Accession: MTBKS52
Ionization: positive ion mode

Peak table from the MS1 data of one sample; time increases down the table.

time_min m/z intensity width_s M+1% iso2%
0.69 296.949 4.3e1 4 - -
0.69 500.908 1.1e1 4 - -
0.70 100.026 4.6e1 4 - -
0.70 269.955 4.4e1 3 - -
0.70 450.903 3.5e1 3 - -
0.70 702.795 3.0e1 3 63 -
0.70 613.879 2.8e1 3 - -
0.70 674.825 2.8e1 4 - -
0.70 272.951 2.2e1 3 - -
0.70 130.022 2.1e1 4 - -
0.70 497.915 1.7e1 3 - -
0.70 156.015 1.1e1 3 - -
0.71 412.927 5.3e1 2 - -
0.71 524.910 5.1e1 3 - -
0.71 300.906 4.2e1 4 - -
0.71 105.006 4.0e1 4 - -
0.71 441.877 4.0e1 3 - -
0.71 673.830 3.7e1 3 - -
0.71 244.872 3.6e1 3 - -
0.71 525.909 3.5e1 4 - -
0.71 301.904 3.0e1 4 - -
0.71 443.876 2.8e1 3 - -
0.71 115.992 2.6e1 4 - -
0.71 232.929 1.9e1 4 - -
0.71 102.026 1.0e1 2 - -
0.72 215.917 3.7e1 3 - -
0.72 123.046 3.4e1 3 - -
0.72 263.938 2.5e1 4 - -
0.72 327.896 2.2e1 3 - -
0.72 222.910 2.0e1 3 - -
0.72 244.948 2.0e1 3 - -
0.72 330.849 1.6e1 3 - -
0.72 245.866 1.1e1 3 - -
0.73 116.991 2.0e1 4 - -
0.73 151.956 1.8e1 3 - -
0.73 109.964 1.8e1 3 - -
0.74 153.956 1.3e1 3 - -
0.77 1266.428 4.9e1 3 - -
0.77 1072.511 3.3e1 4 - -
0.78 1123.481 5.0e1 3 - -
0.78 996.528 4.4e1 3 - -
0.78 1241.430 3.7e1 2 - -
0.78 1534.296 3.2e1 2 - -
0.78 1164.456 3.1e1 4 - -
0.78 1240.431 2.9e1 4 - -
0.79 957.534 5.3e1 2 - -
0.79 1454.316 4.9e1 3 - -
0.79 1158.461 4.9e1 2 - -
0.79 714.653 4.4e1 3 - -
0.79 1184.454 4.3e1 3 - -
0.79 1411.355 4.1e1 2 - -
0.79 1358.377 3.5e1 3 - -
0.79 1518.303 3.5e1 3 - -
0.79 1696.202 3.1e1 3 - -
0.79 1277.422 2.7e1 3 - -
0.82 336.951 4.3e1 3 - -
0.83 116.037 3.0e1 2 - -
0.84 335.074 1.2e1 3 - -
0.85 120.067 5.0e1 3 - -
0.85 131.056 3.8e1 5 - -
0.85 320.963 2.0e1 3 - -
0.85 259.114 1.8e1 4 - -
0.85 510.789 1.5e1 2 - -
0.86 247.061 2.7e1 3 - -
0.87 203.057 4.9e1 4 - -
0.87 127.043 4.5e1 5 - -
0.87 118.088 2.7e1 3 - -
0.89 563.230 3.1e1 2 - -
0.89 543.140 2.4e1 3 - -
0.90 130.969 1.1e1 5 - -
0.92 427.095 4.1e1 3 - -
0.93 161.093 3.4e1 7 - -
0.94 652.231 5.2e1 2 - -
0.94 1408.437 5.1e1 3 - -
0.94 115.041 4.4e1 4 - -
0.94 204.091 3.8e1 4 - -
0.94 708.211 3.7e1 3 - -
0.94 1081.279 2.2e1 2 - -
0.95 696.213 4.4e1 2 - -
0.95 136.062 4.0e1 3 - -
0.95 503.206 3.5e1 5 - -
0.95 546.141 3.3e1 3 - -
0.95 1126.319 3.1e1 2 - -
0.95 448.173 3.0e1 4 - -
0.95 945.280 2.9e1 2 - -
0.95 306.133 2.4e1 3 - -
0.96 264.028 3.5e1 4 - -
0.96 631.144 3.0e1 3 - -
0.96 245.115 2.0e1 3 - -
0.96 836.129 5.0e1 5 - -
0.96 337.090 3.4e1 4 - -
0.96 775.138 2.9e1 2 - -
0.96 370.079 2.2e1 5 - -
0.97 776.119 4.3e1 4 - -
0.97 306.013 2.3e1 5 - -
0.98 247.047 5.1e1 6 - -
0.98 859.130 4.5e1 5 36 -
0.98 531.070 4.0e1 3 28 -
0.98 519.007 2.1e1 4 - -
0.98 499.111 1.8e1 2 - -
0.98 455.012 1.7e1 3 - -
0.98 744.095 1.4e1 5 - -
0.99 495.020 5.0e1 4 - -
0.99 210.944 2.0e1 5 - -
0.99 463.076 1.5e1 4 - -
1.00 494.023 2.1e1 7 - -
1.00 113.969 1.9e1 3 - -
1.00 530.062 1.4e1 5 - -
1.01 460.207 4.3e1 4 - -
1.02 321.972 2.0e1 5 - -
1.02 230.995 1.9e1 3 - -
1.02 264.024 1.8e1 4 - -
1.04 369.005 1.2e1 3 - -
1.06 231.972 1.6e1 9 - -
1.07 113.969 2.0e1 5 - -
1.08 365.112 3.1e1 3 - -
1.08 275.993 2.9e1 9 - -
1.08 205.958 2.9e1 6 - -
1.08 158.960 1.0e1 4 - -
1.09 185.009 5.1e1 6 - -
1.09 157.017 3.4e1 6 - -
1.09 129.020 1.2e1 6 - -
1.09 174.890 1.1e1 4 - -
1.10 321.967 3.7e1 4 - -
1.10 405.979 9.1e0 7 - -
1.11 322.975 3.9e1 8 - -
1.12 382.081 4.6e1 3 - -
1.12 277.035 4.3e1 7 - -
1.12 205.956 2.9e1 4 - -
1.12 324.018 1.6e1 3 - -
1.12 157.015 2.7e1 4 - -
1.12 368.005 1.8e1 4 - -
1.12 264.026 1.1e1 5 - -
1.12 219.102 1.0e1 4 - -
1.13 189.042 1.4e1 9 - -
1.14 130.972 1.9e1 2 - -
1.15 189.047 1.7e1 7 - -
1.16 123.060 1.5e1 3 - -
1.17 276.124 2.9e1 6 - -
1.17 113.965 2.9e1 3 - -
1.17 134.048 1.5e1 6 - -
1.18 141.022 2.1e1 3 - -
1.18 229.958 1.7e1 3 - -
1.19 129.025 1.9e1 6 - -
1.20 114.973 1.3e1 13 - -
1.23 117.937 9.1e0 5 - -
1.23 277.107 4.1e1 2 - -
1.23 157.020 2.0e1 6 - -
1.24 396.041 1.5e1 8 - -
1.26 382.087 1.1e1 6 - -
1.27 141.964 4.5e1 11 - -
1.27 101.025 1.2e1 5 - -
1.29 158.966 3.4e1 11 - -
1.29 128.952 2.4e1 7 - -
1.29 189.039 1.4e1 4 - -
1.30 112.053 3.4e1 2 - -
1.30 127.040 1.6e1 3 - -
1.33 124.041 2.0e1 2 - -
1.34 128.957 2.7e1 6 - -
1.34 143.962 1.5e1 11 - -
1.36 159.967 1.0e1 4 - -
1.36 275.994 9.1e0 4 - -
1.37 285.947 1.0e1 5 - -
1.38 242.993 4.7e1 5 - -
1.38 130.050 1.5e1 5 - -
1.38 259.966 1.2e1 5 - -
1.39 277.037 2.5e1 7 - -
1.40 123.059 1.9e1 5 - -
1.40 191.022 1.5e1 6 - -
1.42 222.063 1.5e1 4 - -
1.43 145.933 9.8e0 4 - -
1.44 141.962 5.4e1 11 - -
1.45 186.962 9.1e0 4 - -
1.46 257.951 1.4e1 4 - -
1.46 299.985 1.2e1 3 - -
1.46 117.936 1.0e1 10 - -
1.46 187.031 9.1e0 4 - -
1.47 227.021 5.4e1 4 - -
1.47 141.019 4.5e1 4 - -
1.47 405.988 4.3e1 3 - -
1.47 222.063 4.1e1 3 - -
1.47 461.982 3.6e1 3 - -
1.47 228.053 2.6e1 2 - -
1.47 123.011 2.5e1 2 - -
1.47 244.998 1.1e1 4 - -
1.48 143.036 4.3e1 3 7 -
1.48 113.024 4.3e1 5 - -
1.48 673.194 2.4e1 3 - -
1.48 247.135 2.4e1 2 - -
1.48 243.992 1.0e1 3 - -
1.49 201.962 3.0e1 6 - -
1.49 336.958 1.0e1 4 - -
1.50 322.090 4.7e1 4 41 -
1.50 215.020 3.5e1 4 - -
1.51 409.027 5.0e1 3 - -
1.51 147.030 3.3e1 4 - -
1.51 291.956 2.1e1 4 - -
1.51 332.135 1.1e1 3 - -
1.51 229.157 4.2e1 3 - -
1.51 187.111 2.4e1 4 - -
